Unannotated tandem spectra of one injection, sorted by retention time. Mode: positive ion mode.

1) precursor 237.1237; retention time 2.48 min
120.0809:86; 149.0599:3; 166.0865:100; 191.1185:8; 194.9662:4; 195.9695:2; 219.1142:6; 219.1488:2; 220.0956:2; 237.1237:19

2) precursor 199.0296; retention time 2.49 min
78.9972:4; 97.0077:19; 106.9920:41; 125.0026:100; 148.0186:2; 158.0031:44; 176.0135:30

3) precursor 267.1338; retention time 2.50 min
84.0446:5; 91.0543:3; 95.0492:3; 101.0711:4; 119.0857:4; 120.0809:70; 123.0807:4; 133.1013:4; 147.0806:4; 149.0601:3; 161.0966:4; 166.0865:100; 176.1077:5; 177.1028:4; 178.1223:3; 179.0818:4; 191.1181:18; 194.9666:4; 203.1198:6; 204.1022:3; 221.0944:3; 221.1299:18; 222.1129:5; 231.1145:8; 232.0974:3; 235.1083:22; 244.0393:9; 249.0892:5; 249.1237:35; 249.1626:5; 250.1076:10; 267.1343:88

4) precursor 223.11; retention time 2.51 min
120.0808:45; 150.9763:3; 156.9871:2; 166.0864:26; 166.9713:7; 176.9807:2; 177.1023:9; 178.9713:100; 184.9815:2; 194.9661:17; 196.9819:4; 199.9965:2; 205.1339:4; 223.1105:3

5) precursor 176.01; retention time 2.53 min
78.9972:5; 97.0077:26; 106.9920:40; 125.0026:100; 130.0079:2; 148.0186:4; 158.0030:23; 176.0135:15

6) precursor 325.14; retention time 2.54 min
120.0810:8; 122.0713:7; 124.0428:9; 124.0757:9; 134.0271:11; 140.0706:14; 157.1010:6; 163.0758:6; 166.0866:7; 167.0570:10; 173.0965:7; 190.1237:6; 195.0797:25; 201.0916:7; 218.1180:8; 220.0977:8; 244.0981:6; 246.1133:7; 247.1073:8; 261.1217:11; 262.1076:10; 263.1387:7; 275.1028:8; 279.0989:7; 279.1337:20; 280.1183:9; 289.1179:16; 290.1042:8; 293.1125:8; 293.1593:17; 301.8963:6; 307.0877:13; 307.1283:67; 307.1663:9; 308.1130:17; 325.1396:100

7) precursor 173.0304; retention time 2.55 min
97.0078:3; 99.0034:11; 122.0194:65; 132.0037:19; 149.9407:4; 150.0144:100; 173.0301:2

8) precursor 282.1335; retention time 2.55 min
80.0498:2; 84.0809:2; 91.0542:2; 93.0702:2; 94.0654:2; 105.0702:3; 107.0859:3; 111.0804:3; 120.0810:4; 126.0552:2; 132.0812:2; 149.0964:9; 151.0756:8; 160.0756:3; 166.0728:2; 176.1065:3; 178.0865:14; 190.1228:2; 191.1067:5; 194.1177:10; 206.0813:2; 212.9321:2; 218.0824:2; 218.1175:4; 222.1117:4; 222.9615:3; 224.0918:13; 235.9932:5; 236.0917:2; 236.1285:30; 240.1239:5; 263.9879:3; 264.0871:3; 264.1239:4; 264.1600:3; 282.1342:100

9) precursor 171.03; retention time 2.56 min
78.9973:9; 97.0077:78; 102.0130:3; 120.0237:45; 130.0081:57; 148.0186:100

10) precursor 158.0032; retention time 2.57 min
78.9972:12; 97.0076:45; 106.9919:53; 125.0025:100; 158.0029:2

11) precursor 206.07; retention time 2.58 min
110.0351:1; 135.0303:2; 146.0598:5; 147.0635:3; 151.9931:1; 152.0570:68; 153.0410:19; 154.0248:6; 160.0756:3; 160.1116:6; 162.0916:1; 163.0506:3; 164.0572:21; 178.0500:24; 182.9548:3; 188.0570:42; 188.1071:21; 188.1433:3; 189.0742:5; 191.0256:1; 206.0673:100

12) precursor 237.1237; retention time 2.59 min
86.0351:5; 120.0810:80; 136.0619:3; 149.0602:3; 152.0345:4; 166.0866:100; 191.1185:8; 194.9666:3; 195.9698:3; 219.1141:6; 219.1500:3; 237.1241:21

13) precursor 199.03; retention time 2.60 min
78.9972:4; 97.0077:19; 106.9920:40; 125.0026:100; 148.0187:2; 158.0031:44; 176.0136:28

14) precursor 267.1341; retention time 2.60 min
83.0493:3; 84.0446:4; 91.0544:2; 93.0699:3; 101.0711:4; 103.0389:6; 109.0650:2; 120.0809:68; 124.0756:3; 147.0808:3; 149.0600:3; 151.0616:4; 161.0964:3; 166.0866:100; 175.0755:3; 176.1071:4; 177.1027:3; 191.1182:22; 194.9666:3; 203.1210:5; 204.1025:4; 207.0772:3; 217.0980:3; 221.1294:23; 222.1132:3; 235.1080:25; 244.0406:3; 249.0875:7; 249.1241:25; 249.1611:3; 250.1079:9; 267.1344:77

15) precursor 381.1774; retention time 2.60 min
83.0606:23; 84.0446:16; 98.0601:3; 101.0712:11; 120.0810:100; 126.0552:23; 129.0660:6; 149.0601:3; 152.0822:3; 153.0661:11; 154.0504:4; 166.0866:85; 170.0927:41; 171.0767:23; 172.0756:3; 180.0768:3; 181.0615:3; 185.0964:2; 188.1031:6; 189.1023:3; 198.0876:39; 199.0716:9; 207.1138:4; 216.0985:18; 235.1082:4; 253.1182:11; 271.0973:3; 300.1340:3; 317.1082:3; 335.1183:3; 345.1052:3; 345.1543:5; 346.1399:4; 363.1159:8; 363.1664:42; 364.1497:4

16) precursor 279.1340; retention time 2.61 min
86.0968:1; 95.0492:2; 108.0812:5; 109.0892:1; 111.0441:1; 119.0860:1; 134.0602:3; 136.0759:1; 149.0238:3; 152.0947:3; 163.0870:13; 165.1137:1; 173.0959:1; 174.0908:1; 175.1233:3; 190.0866:2; 190.1228:2; 191.1066:1; 194.9663:1; 216.1024:10; 217.0991:5; 217.1342:4; 219.1133:2; 229.0974:1; 233.0611:1; 233.0926:2; 233.1290:51; 234.1130:3; 235.1443:1; 243.1122:3; 247.1078:17; 261.0879:4; 261.1234:24; 261.1602:3; 262.1065:4; 279.1350:100

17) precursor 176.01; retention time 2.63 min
78.9972:5; 97.0076:26; 106.9919:39; 125.0025:100; 130.0078:2; 148.0185:4; 158.0030:23; 176.0134:15

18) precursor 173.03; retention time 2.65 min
97.0077:3; 99.0033:11; 122.0194:64; 132.0037:19; 149.9406:4; 150.0144:100; 155.1262:3; 173.0300:2

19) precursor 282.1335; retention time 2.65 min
88.0395:3; 88.0870:3; 93.0700:3; 94.0653:4; 107.0856:3; 111.0805:3; 120.0807:5; 125.1077:5; 132.0809:3; 141.0661:4; 149.0961:9; 151.0757:7; 160.0762:3; 166.0863:3; 176.1072:3; 178.0866:14; 182.1541:3; 191.1066:5; 194.1177:10; 212.9323:3; 218.1187:3; 219.0877:2; 222.1126:4; 222.9606:4; 223.9568:3; 224.0921:13; 235.9932:9; 236.1288:27; 237.1237:3; 240.1240:5; 246.1132:2; 254.1243:4; 263.9879:5; 264.1223:9; 264.1601:3; 282.1340:100

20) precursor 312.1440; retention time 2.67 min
80.0496:8; 93.0700:7; 95.0856:11; 108.0811:7; 112.0395:12; 123.0805:13; 126.0551:8; 152.0710:15; 156.0298:8; 166.0860:7; 174.1276:10; 175.1119:8; 185.0958:7; 189.0917:7; 190.1228:7; 192.1027:11; 194.0814:10; 198.0397:11; 198.0766:16; 202.1228:35; 203.1070:13; 206.0809:7; 220.0804:12; 220.1330:23; 230.1180:22; 234.1150:8; 238.1084:9; 248.1282:96; 266.1386:65; 271.0395:26; 276.1231:27; 280.1173:13; 289.0509:14; 294.0984:12; 294.1336:80; 312.1443:100

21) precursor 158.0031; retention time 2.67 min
78.9971:11; 97.0076:46; 106.9919:52; 125.0024:100; 158.0028:2

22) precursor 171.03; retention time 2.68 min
78.9973:9; 97.0077:77; 102.0131:3; 111.0442:3; 120.0237:45; 130.0081:56; 148.0186:100

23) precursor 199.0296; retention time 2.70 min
78.9973:4; 97.0077:18; 106.9920:41; 125.0026:100; 148.0186:2; 158.0031:44; 176.0136:28

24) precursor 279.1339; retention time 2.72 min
95.0492:1; 105.0697:2; 107.0859:3; 108.0811:5; 109.0887:2; 122.0716:4; 124.0760:3; 135.0798:2; 145.1016:3; 147.1170:2; 149.0239:2; 152.0948:4; 163.0869:10; 165.1139:3; 173.0958:2; 187.0870:3; 188.0934:5; 190.1232:1; 194.9658:2; 202.1228:2; 216.1028:4; 217.1344:3; 218.1185:3; 220.0974:3; 229.0975:2; 233.1306:8; 234.1117:4; 235.1449:3; 247.0179:3; 247.1080:36; 261.0878:3; 261.1236:25; 261.1602:4; 262.1049:5; 262.1450:4; 279.1359:100

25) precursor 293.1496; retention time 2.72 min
84.0446:6; 95.0493:3; 105.0700:2; 109.0651:2; 110.0603:3; 111.0442:2; 122.0599:2; 123.0804:2; 136.0759:16; 145.1014:3; 159.1173:3; 165.0548:6; 165.0912:4; 167.0825:4; 182.0811:8; 187.1115:2; 194.9660:2; 202.0864:3; 205.0985:2; 216.0661:1; 221.0238:2; 222.9614:2; 223.9661:2; 230.0822:2; 231.1139:2; 231.1498:4; 247.1090:11; 247.1465:6; 248.0920:2; 248.1290:2; 251.9142:4; 261.1237:6; 275.1031:9; 275.1392:23; 276.1243:4; 293.1504:100

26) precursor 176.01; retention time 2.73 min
78.9972:5; 97.0077:26; 106.9920:40; 125.0026:100; 130.0079:2; 148.0186:5; 158.0031:23; 176.0135:15

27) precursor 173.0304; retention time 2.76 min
97.0077:3; 99.0033:11; 122.0193:64; 132.0037:20; 149.9406:3; 150.0143:100; 173.0300:2

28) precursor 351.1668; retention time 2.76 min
83.0606:23; 84.0446:20; 96.0447:2; 101.0711:9; 113.0711:3; 120.0810:100; 129.0658:2; 140.0821:27; 141.0660:10; 158.0926:2; 166.0866:62; 168.0770:36; 169.0610:11; 177.1029:5; 186.0876:14; 223.1082:11; 288.1352:3; 316.1286:2; 319.1289:3; 333.1068:4; 333.1557:40; 334.1384:3

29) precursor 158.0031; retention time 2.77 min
78.9972:11; 97.0076:46; 106.9919:51; 125.0024:100; 158.0029:2

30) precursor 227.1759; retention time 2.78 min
83.0857:4; 100.1121:100; 209.1649:29; 227.1756:35

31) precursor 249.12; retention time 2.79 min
184.9694:3; 188.0945:4; 203.1189:7; 216.0900:8; 231.1132:100

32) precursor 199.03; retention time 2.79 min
78.9972:4; 97.0077:19; 106.9920:41; 125.0026:100; 148.0186:2; 158.0031:44; 176.0135:28

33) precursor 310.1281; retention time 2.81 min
88.0759:4; 93.0701:18; 95.0857:15; 111.0805:16; 120.0811:10; 121.0844:6; 124.1125:13; 131.0856:11; 139.0757:6; 145.1014:23; 147.0806:11; 152.0709:10; 157.1016:4; 159.0808:27; 173.0965:97; 175.1121:6; 177.0914:23; 187.0756:5; 188.1078:5; 191.1062:12; 200.1070:24; 201.0912:49; 202.1227:4; 204.1026:5; 218.1183:11; 219.1020:36; 228.1015:9; 229.0862:6; 232.0975:4; 237.1124:18; 246.1124:27; 264.1227:22; 274.1040:7; 292.0825:5; 292.1158:34; 310.1290:100

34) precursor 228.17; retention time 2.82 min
83.0857:5; 84.0890:4; 100.1121:100; 101.1154:91; 210.1685:57

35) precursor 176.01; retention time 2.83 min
78.9972:5; 97.0077:26; 106.9920:40; 125.0026:100; 130.0079:2; 148.0186:4; 158.0030:22; 176.0135:15

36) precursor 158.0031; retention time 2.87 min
78.9972:12; 97.0076:47; 106.9919:52; 125.0024:100; 158.0029:2

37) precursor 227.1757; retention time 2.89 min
83.0857:4; 100.1121:100; 209.1651:32; 227.1758:43

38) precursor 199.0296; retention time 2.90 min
78.9973:4; 97.0077:19; 106.9920:42; 125.0026:100; 148.0186:3; 158.0031:44; 176.0136:28

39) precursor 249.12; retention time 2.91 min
188.0945:4; 203.1187:6; 216.0899:8; 231.1133:100

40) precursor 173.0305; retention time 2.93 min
97.0078:3; 99.0034:11; 122.0194:64; 132.0038:19; 149.9407:3; 150.0144:100; 173.0303:2

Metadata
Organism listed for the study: Pseudonitzschia
Acquired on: Q-Exactive
Preparation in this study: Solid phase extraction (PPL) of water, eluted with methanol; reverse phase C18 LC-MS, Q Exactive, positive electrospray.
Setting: coastal seawater site
Extract: unfiltered
Material: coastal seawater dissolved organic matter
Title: Pseudonitzschia Metabolomes
MassIVE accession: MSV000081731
